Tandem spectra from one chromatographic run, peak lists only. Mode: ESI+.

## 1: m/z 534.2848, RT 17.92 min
m/z (Th)	Abund
105.0698	100
119.0490	15
121.0645	5
195.0024	10
249.1119	25

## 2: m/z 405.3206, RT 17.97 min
m/z (Th)	Abund
233.2646	4
251.2711	100
279.2052	6
303.2714	10
304.2797	4
306.3805	6
331.3681	21
347.3874	8
349.3854	6
375.4620	4
386.7581	9
387.4146	43
388.4000	7
389.4119	7
390.3676	26

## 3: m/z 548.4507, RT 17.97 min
m/z (Th)	Abund
138.1277	1
281.1957	4
282.2021	1
393.3214	7
394.3276	8
395.3332	1
419.3376	1
420.3412	1
436.3270	14
437.3315	7
476.4088	1
548.4521	100

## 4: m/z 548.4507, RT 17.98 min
m/z (Th)	Abund
281.3510	12
282.3238	4
436.5355	100
437.5091	38

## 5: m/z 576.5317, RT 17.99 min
m/z (Th)	Abund
140.1432	25
233.1535	1
325.2711	3
352.2815	5
437.3957	10
464.4066	30
576.5328	100

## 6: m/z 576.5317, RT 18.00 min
m/z (Th)	Abund
140.1537	27
325.4035	39
352.4337	100
395.4293	5
430.3359	70
436.9604	8
438.4474	8
462.6827	4
492.4697	5
513.5193	13
516.2349	7
517.5110	11
518.4773	15
519.6670	6
530.6974	10
531.5547	11
541.4780	7
544.5587	6
547.7444	9
548.7172	11
557.7968	11
558.5862	31
559.5211	32

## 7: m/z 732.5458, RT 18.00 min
m/z (Th)	Abund
97.1012	6
111.1170	4
117.0909	18
131.0700	6
133.0858	100
140.1433	4
177.1120	19
184.0732	96

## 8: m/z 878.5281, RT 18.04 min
m/z (Th)	Abund
229.2654	9
271.0743	76
271.8511	4
384.6541	8
385.4202	15
457.4601	5
498.4278	6
499.4319	12
571.5501	6
613.6224	5
729.6873	5
765.7932	7
801.7344	12
843.5470	100
860.9565	9
861.8104	19

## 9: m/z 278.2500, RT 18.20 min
m/z (Th)	Abund
123.1236	11
127.0825	73
141.1377	73
152.1932	12
180.2130	12
190.1030	7
260.3213	100
261.3240	7

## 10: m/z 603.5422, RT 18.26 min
m/z (Th)	Abund
140.1433	100
240.1567	15
352.2815	8
379.2925	13
464.4069	8
491.4181	16
603.5433	20

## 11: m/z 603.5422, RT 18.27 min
m/z (Th)	Abund
140.1669	5
379.4389	22
491.5837	100
492.2263	7

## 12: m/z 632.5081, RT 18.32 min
m/z (Th)	Abund
365.3836	5
433.4442	9
434.4455	6
477.5298	28
478.5246	31
519.6053	36
520.5342	100
545.5646	24
546.5859	22
559.6247	5
560.5993	6
617.6648	4

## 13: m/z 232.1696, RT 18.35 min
m/z (Th)	Abund
121.1223	5
123.0419	6
128.1447	7
132.9537	16
135.1205	30
136.1406	16
150.1723	17
154.0882	13
159.0411	8
160.1419	4
161.1464	45
168.0254	6
170.1348	28
172.0491	49
184.0106	5
190.2456	30
197.2518	27
215.2343	100
222.0111	9

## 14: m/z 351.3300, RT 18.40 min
m/z (Th)	Abund
127.1061	11
135.1276	10
151.1954	100
151.9727	12
163.1756	13
169.1082	6
177.1779	13
183.1043	8
193.1941	31
217.2571	6
221.2222	6
223.2850	8
229.2415	10
231.2703	10
235.2964	14
281.2034	7
293.3295	14
295.2055	52
309.3614	9
319.3679	7
323.3053	5

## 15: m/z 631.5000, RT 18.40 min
m/z (Th)	Abund
103.0389	1
140.1432	5
365.2532	2
433.3152	10
459.3680	2
463.3139	1
477.3779	16
519.3760	17
545.4403	16
558.4475	1
559.4569	2
616.4779	2
631.5002	100

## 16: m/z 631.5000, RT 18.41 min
m/z (Th)	Abund
433.4556	27
477.5490	22
518.6773	12
519.5393	100
520.2584	6
545.6294	88
558.6378	6
575.6426	5
616.6478	7

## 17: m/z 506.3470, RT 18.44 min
m/z (Th)	Abund
365.4415	99
488.6711	13
489.4932	100
497.6621	9

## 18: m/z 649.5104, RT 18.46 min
m/z (Th)	Abund
403.4569	5
433.5305	12
434.5184	5
472.6616	4
496.5910	4
515.6223	20
519.5721	16
536.6465	15
537.5998	83
545.6495	26
546.6520	18
563.6725	10
593.6945	5
601.7213	13
602.7306	9
616.6934	9
631.7104	100
632.6633	45

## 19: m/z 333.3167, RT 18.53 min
m/z (Th)	Abund
123.1359	11
135.1351	5
137.1766	10
149.1581	13
151.1669	22
165.1822	7
177.1924	8
179.2095	5
191.2432	23
193.1717	18
211.2124	44
219.2438	6
221.2346	6
231.1733	5
273.2768	5
275.3067	8
277.2001	17
291.2719	9
297.3233	10
305.3102	5
315.3573	100
316.2223	6

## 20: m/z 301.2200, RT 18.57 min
m/z (Th)	Abund
135.1602	7
137.1528	11
140.1685	51
149.1270	34
163.1725	5
189.1736	14
201.2158	10
203.2605	8
215.2576	8
217.1953	56
227.1480	11
231.1811	10
241.2144	7
243.2317	16
244.2454	7
245.2411	54
259.3130	9
263.9444	18
265.0091	7
273.1607	12
283.3451	100
292.1438	8

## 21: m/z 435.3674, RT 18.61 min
m/z (Th)	Abund
323.3753	100
324.1248	11
379.3694	23
417.5068	11

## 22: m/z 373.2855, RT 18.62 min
m/z (Th)	Abund
289.3375	8
355.4298	100
357.1902	6

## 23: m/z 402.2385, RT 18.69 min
m/z (Th)	Abund
123.1415	5
191.1878	6
279.2387	6
318.3576	100
341.6954	5
355.3479	5
357.4147	15
359.4299	6
360.3972	4
385.4172	18

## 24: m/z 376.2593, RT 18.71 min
m/z (Th)	Abund
209.2625	4
264.3127	4
274.3450	5
291.2510	10
292.2396	27
293.2973	33
302.2689	14
313.2931	5
316.3134	14
317.3808	5
319.3549	8
330.3461	5
341.3702	7
357.4048	35
358.4012	100
359.3814	14

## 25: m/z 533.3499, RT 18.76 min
m/z (Th)	Abund
293.6947	5
391.6678	9
392.7734	7
393.4154	15
417.4385	7
420.6731	18
421.4939	52
427.6826	7
436.8964	4
446.6609	9
450.9090	6
451.9088	8
459.5514	7
461.5253	7
469.3130	5
471.5780	5
474.9046	12
475.5532	31
477.4714	25
487.5559	16
488.6953	31
489.6856	8
497.5541	27
499.6966	4
501.5058	12
502.4073	5
515.5656	100
516.5577	33

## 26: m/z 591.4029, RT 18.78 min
m/z (Th)	Abund
533.4874	100
573.6299	12
574.5955	12

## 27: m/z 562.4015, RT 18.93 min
m/z (Th)	Abund
448.5146	4
449.4943	15
450.4471	24
454.4814	5
459.4590	8
460.4999	6
491.6682	5
495.7401	6
499.5604	8
502.5710	5
503.5579	4
504.5128	7
506.5451	4
516.6310	6
517.3586	10
527.5620	6
530.6183	6
532.6475	5
543.4782	21
544.5477	100
545.5435	36
553.3131	76
554.0870	15

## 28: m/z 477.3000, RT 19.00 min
m/z (Th)	Abund
364.3684	8
365.3717	11
419.4041	9
420.4316	48
421.4016	100
422.0103	7
459.5501	12

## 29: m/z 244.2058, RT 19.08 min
m/z (Th)	Abund
109.1401	9
122.9853	6
160.0663	8
169.2155	7
201.2418	7
227.2150	100
227.9832	10
229.2717	6

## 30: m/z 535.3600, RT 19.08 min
m/z (Th)	Abund
109.0619	37
109.1012	66
133.0854	93
140.1434	83
162.9533	48
172.8767	33
185.1598	49
199.1327	91
215.1366	41
255.8144	41
275.8213	41
288.9369	44
292.9234	38
299.1000	48
423.3291	100
466.9850	47
493.1508	57

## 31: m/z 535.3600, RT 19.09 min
m/z (Th)	Abund
394.9216	4
422.4143	11
423.4079	18
438.0569	5
438.8986	7
445.6847	5
459.5489	5
475.3868	100
476.4937	22
477.5640	11
479.4181	8
489.4954	6
490.5669	7
493.4240	4
503.4690	6
516.6003	9
517.5386	50
518.5618	8

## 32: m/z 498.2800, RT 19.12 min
m/z (Th)	Abund
104.1076	1
184.0733	15
185.0768	6
186.0775	5
441.2168	9
442.2197	8
498.2825	100

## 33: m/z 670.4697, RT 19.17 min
m/z (Th)	Abund
195.1555	46
196.2396	58
501.7330	8
516.5233	5
530.6562	7
531.7307	7
538.7650	5
556.8364	4
557.6389	42
558.7167	22
571.7833	5
593.2170	4
594.7562	9
596.6920	11
609.9940	9
610.7547	11
611.7017	14
612.6974	11
613.6292	8
614.5730	13
621.6668	4
622.6009	10
625.6262	16
635.7441	17
651.7091	9
652.6339	42
653.5552	100
654.8663	8

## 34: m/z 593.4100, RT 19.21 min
m/z (Th)	Abund
480.5308	22
481.5791	15
505.6884	5
533.6702	9
534.5554	18
535.5531	100
537.4930	6
575.6672	28
576.7329	5
585.4178	4

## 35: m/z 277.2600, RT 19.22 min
m/z (Th)	Abund
111.1226	6
112.1434	5
123.1102	42
135.0521	34
137.1189	37
147.1928	12
149.1598	100
151.1395	38
151.9557	8
163.1581	23
167.1514	9
176.1173	6
179.1333	43
181.2248	13
193.1886	56
194.0098	6
194.9098	8
201.2243	5
203.2371	45
204.2182	8
217.1740	23
221.2508	85
222.0361	19
233.2790	65
234.0646	9
235.2727	61
268.0287	6

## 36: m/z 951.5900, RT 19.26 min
m/z (Th)	Abund
251.0461	5
307.1087	22
308.1125	17
309.1139	5
363.1712	92
364.1748	100
365.1778	34
419.2329	21
420.2374	29
421.2386	12

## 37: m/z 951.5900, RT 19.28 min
m/z (Th)	Abund
251.1222	7
307.1856	12
308.1385	9
363.2613	45
364.2379	53
365.2498	23
419.3378	33
420.3363	49
421.3503	22
475.4026	58
476.4142	100
477.3845	58

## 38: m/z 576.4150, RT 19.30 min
m/z (Th)	Abund
309.3172	6
391.4792	37
421.4922	7
436.5180	40
448.6858	7
462.5588	16
463.5044	54
464.4944	100
475.5459	12
476.5431	11
477.4744	24
490.5689	5
492.5693	9
502.6747	7
513.4907	12
515.5001	5
516.4154	6
517.5291	8
518.5503	14
519.4978	11
531.5366	11
540.6848	5
541.5982	6
548.6561	53
557.6381	18
558.5529	81
559.5231	44
567.9020	5

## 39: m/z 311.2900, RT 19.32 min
m/z (Th)	Abund
95.1239	19
123.1186	31
125.1336	11
127.1480	15
135.0735	4
149.1368	11
151.1608	100
151.9368	5
153.0030	4
165.2036	44
167.1824	6
177.2198	11
183.2310	4
191.2220	33
205.2370	14
249.2752	8
265.3339	5
293.3219	67
294.3575	4

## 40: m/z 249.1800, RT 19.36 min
m/z (Th)	Abund
83.1190	4
95.1245	7
109.1412	18
123.1217	21
132.1721	36
135.0977	14
149.1853	8
161.1300	11
163.1855	6
165.1974	24
175.0688	6
177.1704	6
179.1474	18
189.2228	6
203.2419	11
207.2594	5
231.2708	100
232.1970	4

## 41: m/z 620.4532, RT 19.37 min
m/z (Th)	Abund
146.1261	5
506.9484	4
509.5552	5
518.6576	5
519.7986	7
522.3151	7
524.0317	4
533.6672	6
535.5303	18
557.5458	6
560.6283	12
562.7195	16
564.4662	5
565.4146	100
573.7162	4
574.8033	5
575.6178	7
576.3734	6
597.9514	4
601.8880	5
602.6525	50
603.5523	18
609.3065	11

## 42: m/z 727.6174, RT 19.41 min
m/z (Th)	Abund
476.5209	20
588.7057	100
589.7054	4
615.6847	53
709.7655	6
710.6575	8

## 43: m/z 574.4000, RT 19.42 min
m/z (Th)	Abund
423.4482	5
461.5643	10
462.5578	28
475.4688	100
513.4412	7
514.4578	8
516.5029	4
517.3914	10
518.3806	7
555.4872	4
556.6064	12
557.5927	51
558.6434	7

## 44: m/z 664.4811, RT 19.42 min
m/z (Th)	Abund
140.1438	5
163.1167	4
184.0732	41
222.0836	5
439.1978	6
440.2095	9
440.2617	12
440.7935	5
495.2652	46
496.2674	100
510.3725	7
519.2585	8
551.3171	16
551.4031	8
552.3243	69
562.3569	7
565.9315	5
580.3661	19
608.3939	31
664.4858	77

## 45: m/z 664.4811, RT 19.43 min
m/z (Th)	Abund
550.5394	5
551.5247	22
552.5554	44
605.7329	5
606.6327	39
607.6166	10
608.5772	100
645.6880	4
646.6855	22
647.7390	9

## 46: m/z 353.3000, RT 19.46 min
m/z (Th)	Abund
109.1193	6
149.1779	16
151.1385	9
155.0196	6
189.2040	8
193.2251	6
197.2209	5
231.2756	100
237.2682	6
279.3086	8
336.2813	14

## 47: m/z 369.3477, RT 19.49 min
m/z (Th)	Abund
149.1868	7
197.2245	6
281.3498	5
287.2472	5
299.3390	5
310.3013	10
311.3776	5
313.3582	24
323.3925	11
334.4156	7
337.4078	4
351.4288	100

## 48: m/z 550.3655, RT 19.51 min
m/z (Th)	Abund
369.4203	10
409.6745	5
419.4924	5
443.4296	6
445.4651	8
462.7483	8
474.7556	12
475.5553	62
476.4829	14
477.5774	14
488.4944	7
489.5428	6
490.5549	8
491.6968	9
493.8181	23
494.7648	5
495.7684	5
505.5517	36
506.5493	5
507.3625	7
514.6065	11
515.6019	12
518.6232	8
522.6547	7
531.7474	22
532.5820	100
533.4611	52
541.8527	13

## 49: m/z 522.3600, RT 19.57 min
m/z (Th)	Abund
184.1296	29
420.3495	6
421.4666	14
422.4899	5
476.4866	33
477.4208	100
503.4957	5
504.5111	38

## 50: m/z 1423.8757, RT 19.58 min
m/z (Th)	Abund
383.7217	20
515.0046	19
840.8044	27
926.8157	28
927.7515	100
1042.9404	39
1047.9427	27
1076.3694	21
1080.1354	20
1081.0846	26
1117.4440	18
1183.6439	22
1207.9288	26
1233.8191	44
1264.4948	56
1280.8428	36
1287.1648	40
1305.5282	18
1339.0259	36
1354.9373	21
1361.3849	30
1362.8092	41
1366.2285	47
1369.0621	26
1385.9954	19
1387.8579	20
1402.7515	49
1406.1344	36

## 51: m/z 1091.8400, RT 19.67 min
m/z (Th)	Abund
519.4537	7
615.7315	26
616.7225	100
617.7428	57
933.8997	7
1033.9993	5
1073.8118	7
1074.7637	5

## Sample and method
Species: Homo sapiens
Mass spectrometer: LTQ Orbitrap Velos
Study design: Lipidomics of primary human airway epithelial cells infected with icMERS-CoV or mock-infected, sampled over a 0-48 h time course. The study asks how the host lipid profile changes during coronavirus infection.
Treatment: mock infection
Time: 24 h
Material: primary human airway epithelial cells
Method: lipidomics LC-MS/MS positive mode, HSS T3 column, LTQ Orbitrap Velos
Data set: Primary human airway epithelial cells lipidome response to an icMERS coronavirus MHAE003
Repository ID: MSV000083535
